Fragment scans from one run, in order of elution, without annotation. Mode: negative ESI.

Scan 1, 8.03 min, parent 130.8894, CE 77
peak_list <- data.frame(Mz = c(61.989, 65.001, 87.045),
  abundance = c(86.5, 35.0, 100.0))

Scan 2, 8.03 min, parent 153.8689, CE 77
peak_list <- data.frame(Mz = c(41.937, 47.663, 48.000, 61.276, 94.460, 105.197, 140.489, 153.869),
  abundance = c(6.4, 6.9, 100.0, 6.9, 7.2, 7.2, 6.0, 36.0))

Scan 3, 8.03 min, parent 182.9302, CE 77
peak_list <- data.frame(Mz = c(46.671, 49.978, 53.802, 99.249, 116.730),
  abundance = c(97.3, 92.5, 85.8, 96.5, 100.0))

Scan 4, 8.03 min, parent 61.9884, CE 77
peak_list <- data.frame(Mz = c(45.994, 61.988),
  abundance = c(7.7, 100.0))

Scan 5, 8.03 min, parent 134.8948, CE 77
peak_list <- data.frame(Mz = c(47.005, 59.014, 62.055, 65.014, 70.061, 92.026, 112.903),
  abundance = c(30.1, 68.0, 27.2, 33.9, 31.4, 100.0, 32.1))

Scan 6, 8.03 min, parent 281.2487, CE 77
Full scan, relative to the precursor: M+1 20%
peak_list <- data.frame(Mz = c(115.882, 281.249),
  abundance = c(3.3, 100.0))

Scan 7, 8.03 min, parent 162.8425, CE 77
peak_list <- data.frame(Mz = c(48.311, 61.989, 70.725, 75.615, 84.259, 96.412),
  abundance = c(26.0, 100.0, 28.1, 24.0, 24.8, 25.7))

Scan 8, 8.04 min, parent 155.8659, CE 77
peak_list <- data.frame(Mz = c(40.551, 40.810, 43.964, 48.887, 51.846, 59.742, 69.520, 125.260, 148.366),
  abundance = c(91.2, 100.0, 90.1, 84.2, 96.6, 95.8, 93.1, 93.3, 95.1))

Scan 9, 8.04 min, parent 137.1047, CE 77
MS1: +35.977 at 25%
peak_list <- data.frame(Mz = c(76.970, 93.035, 94.981, 137.105),
  abundance = c(5.0, 5.4, 5.5, 100.0))

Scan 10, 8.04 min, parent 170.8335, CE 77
peak_list <- data.frame(Mz = c(69.955),
  abundance = c(100.0))

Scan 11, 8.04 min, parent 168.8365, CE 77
peak_list <- data.frame(Mz = c(45.633, 49.378, 163.414),
  abundance = c(100.0, 93.1, 94.8))

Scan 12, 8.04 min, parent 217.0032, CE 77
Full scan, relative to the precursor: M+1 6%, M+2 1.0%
peak_list <- data.frame(Mz = c(59.014, 132.983, 174.993, 217.003),
  abundance = c(100.0, 2.6, 29.1, 8.0))

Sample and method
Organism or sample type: Escherichia coli
Instrument: Thermo Orbitrap Exploris 240
Run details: time: 2 h; treatment: untreated growth control; material: bacterial cell pellet; strain: clinical isolate; sample source: E coli bacteria medium supernatant; timepoint: 2h
Title: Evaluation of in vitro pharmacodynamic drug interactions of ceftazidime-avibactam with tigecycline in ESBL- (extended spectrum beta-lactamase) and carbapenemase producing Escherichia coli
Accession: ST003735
